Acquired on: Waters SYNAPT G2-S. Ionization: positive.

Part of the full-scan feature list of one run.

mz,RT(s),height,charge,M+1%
273.2406,234,2.4e3,-,-
337.1835,234,2.3e3,-,-
121.0499,234,2.1e3,-,-
223.1128,234,2.1e3,-,-
211.1118,234,2.0e3,-,-
315.1596,234,2.0e3,-,-
335.1527,234,1.9e3,-,-
300.1898,234,1.9e3,-,-
277.1287,234,1.8e3,-,-
275.1843,234,1.7e3,-,-
225.1668,246,8.8e3,-,-
257.1725,246,7.3e3,1,18
235.1880,246,5.9e3,-,-
237.1295,246,3.6e3,-,-
209.0959,246,2.6e3,-,-
156.0899,246,2.2e3,-,-
333.0897,247,1.3e5,-,-
245.0985,247,3.8e4,-,-
349.0647,247,3.2e4,-,-
365.1352,247,2.7e4,-,-
365.3063,247,1.0e4,-,-
261.1532,247,9.4e3,-,-
381.1102,247,9.2e3,-,-
365.1860,247,8.9e3,-,-
409.2161,247,8.8e3,-,-
301.0996,247,8.4e3,-,-
139.0620,247,7.4e3,-,-
217.1227,247,7.2e3,-,-
321.1565,247,6.6e3,-,-
549.3845,247,6.6e3,-,-
593.4165,247,6.2e3,-,-
135.0142,247,6.2e3,-,-
309.2391,247,5.8e3,-,-
381.2827,247,5.2e3,-,-
277.1271,247,4.7e3,-,-
351.0627,247,4.5e3,-,-
164.1418,247,4.5e3,-,-
577.4375,247,3.3e3,-,-
183.1140,247,3.1e3,-,-
393.3398,247,3.1e3,-,-
203.0697,247,2.8e3,-,-
149.0356,247,2.8e3,-,-
150.1253,247,2.2e3,-,-
211.1116,247,1.9e3,-,-
353.2480,247,1.8e3,-,-
533.4128,247,1.7e3,-,-
279.1791,255,1.3e4,-,-
337.1319,255,1.0e4,-,-
277.1635,255,6.6e3,1,17
121.0497,255,4.4e3,-,-
315.1817,255,3.8e3,-,-
223.1125,255,3.4e3,-,-
261.1685,255,2.1e3,-,-
333.0897,256,1.6e5,1,14
251.1823,256,5.5e4,1,15
245.0986,256,4.4e4,1,14
349.0647,256,4.4e4,1,15
247.1507,256,3.9e4,-,-
365.1352,256,3.1e4,1,13
311.1059,256,2.6e4,-,-
219.1537,256,2.1e4,-,-
299.1863,256,1.3e4,-,-
213.1275,256,1.2e4,-,-
365.3062,256,1.2e4,-,-
305.1829,256,1.1e4,-,-
301.0996,256,1.1e4,-,-
381.1099,256,1.0e4,-,-
291.1802,256,9.6e3,-,-
409.2162,256,9.3e3,1,19
139.0620,256,9.1e3,-,-
365.1870,256,9.0e3,-,-
307.1767,256,8.6e3,-,-
349.2112,256,8.6e3,-,-
217.1224,256,8.4e3,-,-
257.1722,256,8.3e3,-,-
453.2452,256,7.6e3,-,-
135.0143,256,7.3e3,-,-
235.1495,256,7.0e3,-,-
181.0984,256,7.0e3,-,-
321.1569,256,6.8e3,-,-
381.2822,256,6.4e3,-,-
309.2388,256,6.3e3,-,-
505.3545,256,6.2e3,-,-
497.2741,256,6.1e3,-,-
549.3846,256,6.0e3,-,-
347.2107,256,5.9e3,-,-
237.1298,256,5.3e3,-,-
178.1494,256,5.3e3,-,-
593.4126,256,5.2e3,-,-
237.1660,256,5.2e3,-,-
637.4407,256,5.1e3,-,-
229.1603,256,5.1e3,-,-
277.1272,256,4.9e3,-,-
461.3236,256,4.9e3,-,-
267.1575,256,4.8e3,-,-
337.2716,256,4.7e3,-,-
241.0188,256,4.5e3,-,-
265.1623,256,4.5e3,-,-
279.1160,256,4.4e3,-,-
489.3789,256,4.3e3,-,-
725.5040,256,4.1e3,-,-
150.9891,256,4.1e3,-,-
149.0358,256,4.1e3,-,-
481.3005,256,3.9e3,-,-
183.1141,256,3.8e3,-,-
203.0695,256,3.7e3,-,-
164.1420,256,3.7e3,-,-
417.2934,256,3.4e3,-,-
585.3349,256,3.3e3,-,-
363.1851,256,3.3e3,-,-
337.1840,256,3.1e3,-,-
283.1896,256,3.1e3,-,-
313.2604,256,3.0e3,-,-
209.1706,256,3.0e3,-,-
621.4687,256,3.0e3,-,-
335.1525,256,2.8e3,-,-
231.0797,256,2.7e3,-,-
161.0456,256,2.6e3,-,-
525.3299,256,2.6e3,-,-
211.1113,256,2.6e3,-,-
373.2662,256,2.4e3,-,-
173.0930,256,2.4e3,-,-
575.3321,256,2.4e3,-,-
629.3642,256,2.2e3,-,-
541.3045,256,2.2e3,-,-
166.9646,256,2.0e3,-,-
267.1779,256,2.0e3,-,-
353.0421,256,2.0e3,-,-
239.1460,256,2.0e3,-,-
128.9970,256,1.9e3,-,-
275.2214,256,1.8e3,-,-
303.2544,256,1.7e3,-,-
317.1980,256,1.7e3,-,-
243.1037,256,1.7e3,-,-
261.1518,260,5.2e3,-,-
331.2131,260,2.3e3,-,-
294.2651,260,2.3e3,-,-
681.4728,260,2.0e3,-,-
273.1691,260,1.7e3,-,-
312.1092,263,4.2e3,-,-
333.0897,264,1.6e5,-,-
393.2420,264,4.1e3,-,-
321.2656,264,3.9e3,-,-
265.1640,264,3.8e3,-,-
280.1833,264,2.6e3,-,-
292.1848,264,2.2e3,-,-
549.3829,264,2.0e3,-,-
333.0898,272,1.8e5,1,15
251.1822,272,5.8e4,1,17
247.1505,272,4.3e4,1,14
349.0647,272,4.0e4,-,-
311.1061,272,3.1e4,-,-
337.1320,272,1.3e4,-,-
213.1273,272,1.3e4,1,12
225.1669,272,1.2e4,-,-
291.1799,272,1.1e4,-,-
301.0995,272,1.0e4,1,22
235.1885,272,9.6e3,-,-
277.1634,272,7.1e3,-,-
235.1496,272,6.3e3,-,-
279.1156,272,5.8e3,-,-
301.1655,272,5.4e3,-,-
265.1629,272,4.4e3,-,-
231.1541,272,3.9e3,-,-
223.1125,272,3.8e3,-,-
239.1077,272,3.0e3,-,-
220.1576,272,2.9e3,-,-
273.2415,272,2.5e3,-,-
381.1118,272,2.5e3,-,-
211.1114,272,2.5e3,-,-
273.1687,272,2.0e3,-,-
141.0335,272,1.9e3,-,-
333.0895,279,2.0e5,1,15
251.1822,279,6.6e4,-,-
247.1504,279,5.0e4,1,13
349.0647,279,4.3e4,-,-
311.1060,279,3.6e4,1,14
219.1536,279,2.4e4,1,14
299.1857,279,1.5e4,-,-
213.1267,279,1.4e4,-,-
225.1667,279,1.3e4,-,-
301.0996,279,1.3e4,-,-
365.1345,279,1.2e4,-,-
291.1802,279,1.0e4,-,-
257.1723,279,9.6e3,-,-
181.0987,279,8.8e3,-,-
347.2118,279,5.9e3,1,19
237.1292,279,5.1e3,-,-
139.0616,279,5.1e3,-,-
156.0898,279,4.3e3,-,-
231.1548,279,3.7e3,-,-
283.1891,279,3.6e3,-,-
209.1705,279,3.5e3,-,-
331.2139,279,3.1e3,-,-
121.0497,279,3.0e3,-,-
335.1494,279,2.4e3,-,-
141.0345,279,2.4e3,-,-
275.1478,279,2.3e3,-,-
333.0897,284,1.6e5,-,-
251.1822,284,5.1e4,1,15
247.1505,284,3.7e4,-,-
311.1057,284,3.2e4,-,-
349.0644,284,3.2e4,1,18
219.1537,284,2.0e4,1,12
299.1861,284,1.3e4,-,-
279.1792,284,1.2e4,-,-
213.1275,284,1.0e4,-,-
301.1000,284,9.8e3,-,-
355.0736,284,8.7e3,-,-
291.1805,284,8.6e3,-,-
235.1883,284,8.3e3,1,15
365.1343,284,7.7e3,-,-
277.1633,284,7.3e3,-,-
279.1150,284,3.8e3,-,-
183.1138,284,3.6e3,-,-
259.1512,284,2.9e3,-,-
363.1857,284,1.8e3,-,-
140.0797,284,1.7e3,-,-
333.0898,291,1.2e5,-,-
251.1821,291,3.5e4,1,15
247.1505,291,2.7e4,-,-
349.0642,291,2.4e4,-,-
311.1057,291,2.2e4,1,15
219.1538,291,1.5e4,-,-
279.1791,291,8.9e3,-,-
213.1276,291,8.7e3,-,-
299.1857,291,8.7e3,-,-
301.1000,291,6.4e3,-,-
235.1495,291,5.2e3,-,-
307.1767,291,5.1e3,-,-
181.0984,291,4.6e3,-,-
351.0634,291,4.2e3,-,-
237.1294,291,3.6e3,-,-
237.1651,291,3.5e3,-,-
279.1163,291,3.4e3,-,-
441.3330,291,3.1e3,-,-
139.0619,291,2.8e3,-,-
217.1224,291,2.6e3,-,-
259.1524,291,2.4e3,-,-
223.1132,291,2.3e3,-,-
337.1841,291,2.2e3,-,-
229.1592,291,1.9e3,-,-
